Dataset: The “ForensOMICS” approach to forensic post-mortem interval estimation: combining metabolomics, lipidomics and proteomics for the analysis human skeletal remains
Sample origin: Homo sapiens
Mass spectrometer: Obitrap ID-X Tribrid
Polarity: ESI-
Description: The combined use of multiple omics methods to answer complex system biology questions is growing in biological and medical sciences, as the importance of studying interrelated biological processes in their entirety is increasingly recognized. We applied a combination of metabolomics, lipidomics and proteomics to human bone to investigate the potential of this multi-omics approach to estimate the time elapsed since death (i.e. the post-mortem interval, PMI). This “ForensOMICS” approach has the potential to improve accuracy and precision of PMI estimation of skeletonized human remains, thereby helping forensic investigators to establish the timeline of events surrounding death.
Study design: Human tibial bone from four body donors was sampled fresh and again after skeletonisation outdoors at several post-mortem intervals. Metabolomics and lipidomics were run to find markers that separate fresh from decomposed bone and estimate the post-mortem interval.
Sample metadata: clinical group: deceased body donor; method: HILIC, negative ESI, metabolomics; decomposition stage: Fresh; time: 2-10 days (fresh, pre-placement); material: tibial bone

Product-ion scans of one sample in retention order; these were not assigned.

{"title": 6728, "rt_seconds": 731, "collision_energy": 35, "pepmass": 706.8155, "masses": [304.914, 96.934, 165.853, 86.944, 434.870, 469.889, 204.811, 215.052, 216.190, 176.831], "heights": [100, 45, 43, 43, 40, 40, 36, 36, 35, 35]}

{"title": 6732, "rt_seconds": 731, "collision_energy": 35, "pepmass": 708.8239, "masses": [174.956, 164.927, 640.179, 232.914, 582.193, 349.168, 502.225, 204.815, 240.958, 141.022, 263.160, 406.413, 467.823], "heights": [100, 61, 36, 33, 32, 31, 31, 31, 31, 31, 30, 30, 30]}

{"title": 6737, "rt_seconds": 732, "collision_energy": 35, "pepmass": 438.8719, "masses": [166.923, 174.955, 234.911, 298.897, 157.917, 136.935, 134.148, 183.802, 318.233, 121.080, 290.300, 118.153], "heights": [100, 32, 28, 18, 17, 17, 17, 16, 16, 16, 16, 14]}

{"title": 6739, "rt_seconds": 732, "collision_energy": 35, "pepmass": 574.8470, "masses": [174.955, 166.923, 234.910, 123.994, 327.003, 410.468], "heights": [100, 96, 78, 65, 61, 58]}

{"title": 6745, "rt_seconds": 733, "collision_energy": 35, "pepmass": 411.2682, "masses": [78.918, 320.296, 101.995, 221.222, 302.263, 377.782], "heights": [100, 68, 66, 66, 65, 58]}

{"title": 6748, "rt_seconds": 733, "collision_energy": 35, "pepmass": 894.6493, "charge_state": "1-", "masses": [633.441, 283.705, 409.197, 640.372, 407.471, 814.935, 345.047, 344.361, 318.964, 126.882, 94.993, 126.832, 124.051, 105.935], "heights": [100, 92, 87, 86, 86, 84, 80, 77, 72, 62, 54, 53, 50, 46]}

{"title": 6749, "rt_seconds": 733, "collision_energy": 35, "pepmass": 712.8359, "masses": [304.914, 174.956, 440.888, 372.900, 481.438, 334.709, 313.966, 611.740, 567.192, 301.357, 499.600, 139.142], "heights": [100, 57, 28, 22, 19, 17, 17, 16, 16, 15, 15, 13]}

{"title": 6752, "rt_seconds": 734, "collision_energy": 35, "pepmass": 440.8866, "masses": [174.955, 304.912, 146.960, 248.923, 232.274, 73.913], "heights": [100, 87, 40, 7, 6, 6]}

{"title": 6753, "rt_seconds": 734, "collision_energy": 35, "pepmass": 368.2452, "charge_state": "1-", "masses": [324.091, 224.076, 296.097, 201.915, 319.657, 72.893, 123.992, 149.987], "heights": [100, 72, 38, 29, 27, 24, 24, 23]}

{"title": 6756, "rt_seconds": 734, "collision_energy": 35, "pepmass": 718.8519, "masses": [174.956, 242.944, 672.362, 378.918, 480.433, 640.657, 587.730, 623.902, 190.080, 275.063, 224.969, 306.670, 294.235, 147.922, 407.984, 192.926, 213.085], "heights": [100, 50, 27, 21, 21, 17, 17, 17, 16, 15, 15, 15, 15, 15, 14, 14, 14]}

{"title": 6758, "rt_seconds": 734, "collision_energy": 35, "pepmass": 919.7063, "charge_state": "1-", "masses": [742.607, 874.703, 741.604], "heights": [100, 47, 21]}

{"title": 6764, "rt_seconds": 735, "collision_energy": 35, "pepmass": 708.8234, "masses": [174.956, 164.928, 232.915, 368.890, 675.533, 607.028, 123.938, 275.190, 410.808, 120.999, 384.891, 226.157, 214.247], "heights": [100, 81, 61, 35, 33, 32, 31, 29, 28, 27, 25, 25, 24]}

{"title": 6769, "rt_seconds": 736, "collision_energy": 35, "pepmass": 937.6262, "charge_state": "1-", "masses": [893.622, 605.755, 321.257, 655.473, 284.171, 410.034, 151.918, 133.065, 127.107], "heights": [100, 17, 15, 14, 14, 14, 13, 11, 11]}

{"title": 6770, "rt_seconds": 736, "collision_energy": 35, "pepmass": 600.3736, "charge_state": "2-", "masses": [173.405, 554.367, 1057.929, 1164.038, 792.349, 347.399, 633.913, 388.322, 320.377, 168.201, 157.916, 153.233, 117.089, 139.513, 120.631, 143.706, 127.875, 119.959, 126.340], "heights": [100, 24, 11, 11, 11, 10, 10, 9, 9, 8, 8, 8, 7, 7, 7, 6, 6, 6, 6]}

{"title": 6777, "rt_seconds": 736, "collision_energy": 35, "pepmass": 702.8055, "masses": [174.956, 294.886, 636.860, 164.927, 534.844, 582.125, 456.672, 153.167, 413.223, 643.681, 464.140, 395.192, 107.135, 161.069], "heights": [100, 51, 48, 48, 44, 44, 43, 43, 42, 42, 41, 39, 39, 37]}

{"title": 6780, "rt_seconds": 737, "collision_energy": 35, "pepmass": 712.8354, "masses": [304.915, 174.956, 440.889, 695.119, 372.898, 323.266, 226.025, 296.976, 350.863], "heights": [100, 84, 40, 27, 24, 19, 18, 18, 18]}

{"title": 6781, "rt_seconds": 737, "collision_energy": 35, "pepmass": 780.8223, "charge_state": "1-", "masses": [304.913, 174.955, 347.170, 372.899, 720.163, 350.361, 411.384, 424.299, 753.882, 690.713, 181.113, 156.831, 143.857, 143.048, 139.927, 122.830, 123.953], "heights": [100, 78, 32, 31, 29, 28, 28, 28, 28, 27, 23, 23, 21, 20, 19, 19, 18]}

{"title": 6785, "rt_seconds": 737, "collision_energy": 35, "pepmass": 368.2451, "masses": [324.092, 199.045, 296.096, 183.175, 149.076, 224.077, 67.900, 79.014, 77.904], "heights": [100, 50, 45, 41, 41, 40, 36, 35, 35]}

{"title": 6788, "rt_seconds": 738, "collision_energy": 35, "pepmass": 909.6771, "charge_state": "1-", "masses": [866.595, 776.544, 827.358, 293.986, 560.676, 343.852, 575.943, 341.309, 188.041, 187.037, 102.991, 126.042, 119.844, 111.869, 93.019], "heights": [100, 23, 12, 11, 11, 11, 11, 10, 10, 10, 8, 8, 8, 6, 6]}

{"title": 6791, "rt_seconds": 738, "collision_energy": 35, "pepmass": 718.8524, "masses": [174.956, 242.944, 378.918, 310.931, 146.961, 327.652, 672.361, 124.001, 143.074], "heights": [100, 68, 54, 42, 28, 26, 26, 25, 20]}

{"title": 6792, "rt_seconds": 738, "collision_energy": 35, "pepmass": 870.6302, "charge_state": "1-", "masses": [580.646, 256.818, 138.090, 123.034, 108.053, 144.186, 95.084], "heights": [100, 85, 64, 64, 61, 60, 45]}

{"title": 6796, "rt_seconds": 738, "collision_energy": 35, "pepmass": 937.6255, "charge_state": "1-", "masses": [892.622, 760.527, 579.778, 876.583, 610.485, 294.776, 241.232, 123.952, 103.010, 104.007], "heights": [100, 14, 9, 8, 8, 7, 7, 6, 5, 4]}

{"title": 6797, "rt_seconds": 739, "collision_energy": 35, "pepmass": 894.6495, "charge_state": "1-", "masses": [695.841, 311.294, 467.365, 457.097, 274.881, 162.843, 154.132, 123.908], "heights": [100, 94, 92, 88, 83, 79, 68, 66]}

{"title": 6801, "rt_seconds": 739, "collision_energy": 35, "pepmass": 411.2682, "masses": [78.918, 155.009, 135.019, 84.984, 336.951], "heights": [100, 71, 69, 68, 65]}

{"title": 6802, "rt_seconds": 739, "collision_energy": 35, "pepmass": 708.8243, "masses": [164.927, 174.956, 368.890, 232.914, 551.998, 123.972, 403.263, 348.015], "heights": [100, 93, 71, 67, 50, 49, 45, 42]}

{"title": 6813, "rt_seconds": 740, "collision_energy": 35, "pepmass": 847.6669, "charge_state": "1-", "masses": [669.564, 801.660, 627.518, 539.582, 632.054, 560.849, 225.058, 143.160, 193.780, 171.009, 119.125, 96.936], "heights": [100, 78, 65, 21, 18, 18, 16, 14, 14, 14, 12, 10]}

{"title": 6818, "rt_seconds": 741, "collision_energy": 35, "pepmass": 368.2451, "masses": [324.091, 224.075, 356.270, 333.828, 319.271], "heights": [100, 65, 60, 60, 57]}

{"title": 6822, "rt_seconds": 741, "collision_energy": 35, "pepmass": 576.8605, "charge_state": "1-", "masses": [174.955, 304.912, 146.960, 398.390, 314.339], "heights": [100, 83, 18, 13, 12]}

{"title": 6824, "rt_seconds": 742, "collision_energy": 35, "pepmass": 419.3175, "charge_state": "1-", "masses": [357.281, 89.024, 278.998, 154.024, 198.195, 216.147, 413.328, 85.889, 122.979], "heights": [100, 62, 34, 31, 30, 30, 30, 28, 28]}

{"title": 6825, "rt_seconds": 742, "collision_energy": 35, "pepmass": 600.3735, "masses": [448.955, 110.091, 126.044, 376.154, 554.367, 252.090, 247.167, 480.297, 332.939, 92.984], "heights": [100, 99, 99, 98, 98, 92, 92, 92, 84, 83]}

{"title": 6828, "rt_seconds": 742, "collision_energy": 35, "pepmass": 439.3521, "masses": [166.924, 92.121, 191.118, 164.797, 123.893, 228.069, 145.873, 86.018, 93.112], "heights": [100, 57, 52, 52, 48, 48, 45, 44, 42]}

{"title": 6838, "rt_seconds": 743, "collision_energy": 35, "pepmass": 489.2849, "masses": [112.985, 410.079, 371.780, 191.048], "heights": [100, 65, 62, 57]}

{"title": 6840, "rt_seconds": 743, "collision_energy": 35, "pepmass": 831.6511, "masses": [688.786, 678.660, 203.897, 563.637, 637.051, 544.527, 201.823, 123.883, 102.076], "heights": [100, 93, 90, 89, 88, 86, 83, 59, 54]}

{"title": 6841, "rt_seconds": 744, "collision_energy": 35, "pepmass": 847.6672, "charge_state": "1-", "masses": [669.567, 801.663, 627.517, 533.903, 344.176, 728.998, 258.027, 183.823, 151.140, 453.768, 222.240, 166.103, 294.718, 114.012, 122.020], "heights": [100, 98, 77, 31, 30, 29, 27, 26, 25, 25, 25, 24, 24, 20, 20]}

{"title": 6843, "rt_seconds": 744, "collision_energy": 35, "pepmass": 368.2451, "masses": [324.092, 161.053, 351.351, 66.051, 226.826, 169.062, 220.072, 152.008, 84.927], "heights": [100, 69, 66, 63, 54, 54, 54, 51, 49]}

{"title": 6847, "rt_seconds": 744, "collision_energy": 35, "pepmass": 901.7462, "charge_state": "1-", "masses": [829.324, 869.147, 371.676, 355.334, 285.749, 124.838], "heights": [100, 92, 88, 87, 82, 55]}

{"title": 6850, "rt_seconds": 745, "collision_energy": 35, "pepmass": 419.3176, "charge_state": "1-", "masses": [357.281, 299.178, 144.088, 123.966], "heights": [100, 37, 32, 31]}

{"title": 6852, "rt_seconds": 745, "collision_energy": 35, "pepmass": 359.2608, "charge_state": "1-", "masses": [331.266, 205.997, 252.926, 62.981], "heights": [100, 20, 20, 17]}

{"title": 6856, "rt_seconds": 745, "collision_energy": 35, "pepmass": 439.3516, "masses": [173.409, 147.309, 147.316, 147.298, 173.400, 147.332, 104.528, 72.330, 384.317, 177.409, 71.133, 73.105, 113.477, 89.758, 75.183], "heights": [100, 76, 67, 24, 24, 22, 21, 18, 18, 17, 17, 16, 16, 15, 15]}

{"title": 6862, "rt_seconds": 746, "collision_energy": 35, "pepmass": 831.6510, "masses": [735.339, 640.318, 190.053, 171.881, 182.161, 144.863, 93.878], "heights": [100, 95, 86, 80, 77, 72, 47]}

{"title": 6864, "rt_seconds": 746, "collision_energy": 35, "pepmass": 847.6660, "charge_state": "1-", "masses": [669.564, 801.660, 627.517, 588.844, 214.765, 264.931, 191.130, 155.990, 147.974, 144.942, 96.038, 96.097], "heights": [100, 70, 47, 30, 28, 28, 24, 22, 21, 21, 14, 13]}

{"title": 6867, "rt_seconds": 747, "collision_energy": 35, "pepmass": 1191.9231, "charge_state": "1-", "masses": [1055.867, 1013.823, 759.944, 572.782, 253.299, 536.177, 126.995, 123.922, 109.140], "heights": [100, 58, 37, 32, 30, 30, 23, 22, 17]}

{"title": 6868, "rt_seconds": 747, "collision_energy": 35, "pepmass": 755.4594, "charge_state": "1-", "masses": [173.410, 147.316, 147.306, 147.298, 709.453, 173.400, 577.358, 147.290, 147.324, 147.283, 380.459, 224.733, 147.332, 161.729, 181.628, 147.275, 144.779, 169.271, 143.265], "heights": [100, 79, 54, 39, 38, 35, 33, 29, 28, 24, 22, 20, 19, 18, 17, 17, 16, 16, 15]}

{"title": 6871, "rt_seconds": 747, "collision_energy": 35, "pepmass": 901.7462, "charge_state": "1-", "masses": [524.449, 597.084, 291.898, 301.811, 562.197, 204.994, 172.025, 123.961, 129.982, 134.863, 92.119], "heights": [100, 97, 94, 84, 81, 81, 73, 62, 62, 58, 41]}

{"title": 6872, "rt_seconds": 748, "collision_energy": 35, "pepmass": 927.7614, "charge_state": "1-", "masses": [581.639, 468.153, 912.133, 299.313, 312.932, 190.875, 127.075, 166.819, 127.070, 97.860], "heights": [100, 98, 92, 85, 83, 75, 70, 64, 60, 47]}

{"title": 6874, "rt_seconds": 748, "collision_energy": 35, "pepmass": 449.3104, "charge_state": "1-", "masses": [173.405, 160.002, 211.507, 129.794, 160.681, 108.400, 129.312, 71.777], "heights": [100, 17, 14, 14, 14, 13, 13, 12]}

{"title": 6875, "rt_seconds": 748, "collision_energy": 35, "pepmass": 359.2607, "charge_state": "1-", "masses": [331.266, 164.927, 252.008, 302.712, 274.266], "heights": [100, 37, 34, 29, 29]}

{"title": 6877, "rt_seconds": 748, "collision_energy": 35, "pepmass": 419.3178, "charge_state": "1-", "masses": [357.282, 92.984, 132.050, 309.168, 263.843, 88.982], "heights": [100, 33, 33, 31, 31, 29]}

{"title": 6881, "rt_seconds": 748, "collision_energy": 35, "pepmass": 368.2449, "masses": [324.090, 224.076, 266.100, 245.802], "heights": [100, 90, 62, 60]}

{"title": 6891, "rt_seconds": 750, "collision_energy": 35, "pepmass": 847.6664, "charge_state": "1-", "masses": [669.567, 801.661, 627.517, 414.279, 302.998, 123.962, 142.906, 89.968, 90.959], "heights": [100, 74, 36, 34, 29, 23, 23, 16, 15]}

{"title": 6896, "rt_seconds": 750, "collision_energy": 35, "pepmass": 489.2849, "masses": [112.985, 68.995, 164.926, 169.039, 80.886], "heights": [100, 29, 29, 23, 21]}
